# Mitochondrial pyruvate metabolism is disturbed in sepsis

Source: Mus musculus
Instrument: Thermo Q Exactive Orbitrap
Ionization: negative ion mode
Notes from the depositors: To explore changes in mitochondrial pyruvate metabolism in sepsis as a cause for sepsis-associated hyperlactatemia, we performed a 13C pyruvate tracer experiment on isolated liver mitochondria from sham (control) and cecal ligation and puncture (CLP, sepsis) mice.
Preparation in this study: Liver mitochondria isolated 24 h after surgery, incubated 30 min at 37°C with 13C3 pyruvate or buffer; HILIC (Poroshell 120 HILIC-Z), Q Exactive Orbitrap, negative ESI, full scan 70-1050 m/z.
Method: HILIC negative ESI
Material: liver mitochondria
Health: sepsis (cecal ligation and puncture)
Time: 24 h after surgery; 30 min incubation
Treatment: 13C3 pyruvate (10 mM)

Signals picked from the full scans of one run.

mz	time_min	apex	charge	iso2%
136.052	13.81	3.9e6	-	-
133.012	13.81	6.0e5	-	-
116.929	13.82	1.3e7	-	-
134.045	13.82	1.0e6	-	-
141.017	13.83	1.4e7	-	-
118.050	13.83	1.4e6	-	-
147.030	13.86	1.4e7	-	-
119.017	13.86	9.8e5	-	-
136.024	13.88	1.6e7	-	-
129.019	13.88	1.5e7	-	-
135.021	13.88	1.2e7	-	-
152.047	13.88	6.5e6	-	-
134.018	13.88	6.5e6	-	-
115.004	13.88	5.8e6	1	13
587.030	13.88	1.9e6	-	-
118.014	13.88	1.1e6	-	-
137.028	13.90	1.6e7	-	-
152.047	13.91	1.4e7	-	-
147.030	13.94	1.5e7	-	-
141.017	13.94	1.5e7	-	-
137.028	13.94	1.5e7	-	-
115.004	13.94	6.4e6	-	-
143.071	13.94	4.0e6	-	-
232.939	13.94	1.2e6	-	-
628.056	13.94	1.1e6	1	-
209.076	13.94	7.3e5	-	-
135.019	13.95	9.7e5	-	-
150.040	13.98	7.5e6	-	-
535.037	13.99	1.5e6	1	-
212.075	14.02	1.5e7	-	-
228.944	14.02	6.0e5	-	-
167.066	14.02	5.8e5	-	-
89.043	14.03	1.4e6	-	-
132.029	14.03	1.2e6	-	-
149.037	14.05	6.1e5	-	-
188.056	14.06	7.0e6	-	-
134.036	14.06	6.2e6	-	-
85.030	14.06	6.1e6	1	-
197.043	14.06	2.4e6	1	-
71.014	14.06	8.1e5	-	-
252.123	14.06	5.9e5	-	-
150.040	14.07	1.4e7	-	-
116.928	14.07	1.4e7	-	-
90.019	14.07	1.3e7	-	-
161.046	14.07	8.3e6	-	-
133.017	14.07	7.6e5	-	-
154.051	14.08	8.1e5	-	-
151.043	14.10	3.0e6	-	-
145.014	14.11	9.3e6	-	-
254.103	14.12	1.8e6	-	-
174.041	14.12	1.1e6	-	-
169.012	14.12	8.2e5	-	-
154.947	14.12	5.9e5	-	-
116.929	14.13	1.4e7	-	-
163.025	14.13	7.2e5	-	-
341.243	14.15	1.3e6	-	-
188.056	14.21	1.3e7	-	-
172.958	14.21	2.5e6	-	-
129.092	14.21	9.1e5	-	-
212.075	14.22	1.6e7	-	-
116.928	14.25	1.5e7	-	-
161.046	14.25	7.9e6	-	-
131.035	14.25	6.4e6	1	-
147.012	14.25	1.9e6	-	-
189.060	14.25	1.0e6	-	-
130.087	14.25	6.3e5	-	-
99.009	14.26	2.2e6	-	-
182.118	14.26	5.2e5	-	-
147.030	14.28	1.5e7	-	-
188.056	14.28	1.2e7	-	-
149.009	14.28	9.6e5	-	-
286.165	14.28	6.7e5	-	-
147.030	14.30	1.3e7	-	-
588.075	14.31	6.2e5	-	-
101.024	14.33	1.6e7	-	-
270.134	14.33	6.3e5	-	-
279.097	14.34	7.4e5	-	-
96.960	14.36	9.3e6	-	-
147.021	14.36	5.9e6	-	-
148.024	14.36	2.1e6	-	-
150.031	14.36	2.0e6	-	-
149.028	14.37	1.7e6	-	-
135.030	14.39	7.8e5	-	-
200.949	14.39	6.9e5	-	-
212.075	14.40	1.6e7	-	-
260.149	14.40	5.2e5	-	-
103.040	14.41	6.8e6	-	-
116.928	14.42	1.5e7	-	-
94.030	14.42	2.4e6	-	-
118.999	14.42	1.2e6	-	-
115.050	14.42	1.1e6	-	-
193.028	14.42	9.5e5	-	-
412.165	14.42	6.4e5	-	-
212.075	14.43	1.6e7	-	-
166.996	14.43	3.0e6	-	-
299.920	14.45	6.6e5	-	-
244.939	14.46	1.6e6	-	-
116.928	14.49	1.4e7	-	-
242.176	14.49	5.2e5	-	-
88.988	14.50	1.0e7	-	-
173.082	14.50	4.6e6	1	-
346.054	14.51	2.3e6	1	-
276.965	14.51	7.0e5	-	-
113.061	14.56	1.0e6	-	-
212.075	14.58	1.5e7	-	-
214.181	14.58	5.8e6	-	-
147.030	14.58	3.0e6	-	-
183.060	14.58	2.0e6	-	-
165.050	14.58	8.0e5	-	-
124.040	14.58	6.4e5	-	-
88.988	14.59	1.1e7	-	-
201.077	14.59	1.0e6	-	-
116.929	14.60	1.3e7	-	-
131.071	14.61	1.2e6	-	-
90.019	14.62	1.2e7	-	-
97.066	14.64	6.3e5	-	-
116.929	14.65	1.2e7	-	-
155.071	14.65	1.2e7	-	-
175.097	14.65	7.7e6	-	-
90.995	14.65	1.2e6	-	-
215.184	14.65	7.8e5	-	-
212.075	14.66	1.6e7	-	-
580.046	14.67	1.0e6	1	-
170.991	14.68	5.4e5	-	-
175.097	14.69	8.3e6	-	-
212.075	14.70	1.6e7	-	-
312.995	14.72	8.4e5	-	-
212.075	14.73	1.6e7	-	-
150.067	14.73	2.2e6	-	-
141.017	14.75	1.5e7	-	-
175.097	14.75	8.3e6	-	-
147.057	14.75	6.0e6	1	-
149.064	14.75	3.6e6	-	-
151.071	14.75	2.1e6	-	-
156.067	14.76	9.7e5	-	-
217.966	14.78	1.7e6	-	-
405.052	14.78	5.3e5	-	-
116.929	14.82	1.1e7	-	-
155.071	14.85	9.0e6	-	-
163.034	14.86	6.0e6	-	-
440.049	14.86	5.1e6	1	42
293.021	14.86	6.6e5	-	-
363.095	14.87	4.4e6	-	-
145.051	14.87	3.8e6	-	-
89.016	14.87	1.0e6	-	-
117.033	14.87	8.0e5	-	-
155.071	14.88	9.8e6	-	-
180.041	14.88	8.7e6	-	-
280.969	14.89	3.1e6	-	-
293.113	14.89	8.8e5	-	-
203.027	14.91	7.5e6	1	-
118.041	14.91	7.4e6	-	-
163.034	14.91	7.0e6	-	-
285.029	14.91	5.5e5	-	-
385.077	14.92	8.1e5	-	-
97.029	14.95	1.6e6	-	-
181.049	14.95	9.5e5	-	-
275.016	14.97	8.9e5	-	-
184.985	14.98	2.3e6	-	-
175.097	15.01	9.0e6	-	-
224.056	15.02	1.7e6	1	-
155.071	15.03	1.3e7	1	-
116.929	15.03	1.3e7	-	-
111.082	15.03	7.9e6	-	-
200.129	15.03	1.7e6	-	-
293.150	15.04	6.5e5	-	-
181.049	15.05	7.7e5	-	-
112.085	15.07	6.2e5	-	-
205.035	15.10	1.5e6	-	-
402.994	15.10	1.1e6	-	-
164.092	15.10	7.9e5	-	-
333.111	15.10	5.5e5	-	-
116.929	15.12	1.4e7	-	-
145.087	15.12	1.1e7	1	-
175.097	15.12	1.1e7	1	-
177.040	15.14	1.2e6	-	-
127.001	15.15	1.4e6	-	-
186.973	15.16	6.7e5	-	-
113.022	15.19	1.0e6	-	-
116.928	15.20	1.5e7	-	-
147.030	15.20	1.7e6	-	-
185.009	15.20	1.0e6	-	-
240.160	15.20	7.7e5	-	-
155.002	15.22	6.5e6	1	-
208.134	15.22	2.7e6	-	-
159.066	15.22	1.8e6	-	-
140.035	15.22	5.5e5	-	-
359.083	15.23	1.1e6	1	-
273.001	15.23	8.7e5	-	-
302.159	15.23	6.1e5	-	-
358.090	15.25	3.1e6	-	-
300.180	15.27	1.0e6	-	-
379.069	15.30	5.3e5	-	-
186.113	15.32	1.6e6	-	-
130.944	15.35	1.0e7	-	-
200.093	15.36	2.9e6	-	-
244.155	15.36	5.9e5	-	-
147.030	15.38	1.6e6	-	-
243.134	15.40	8.3e5	-	-
250.049	15.44	5.5e5	-	-
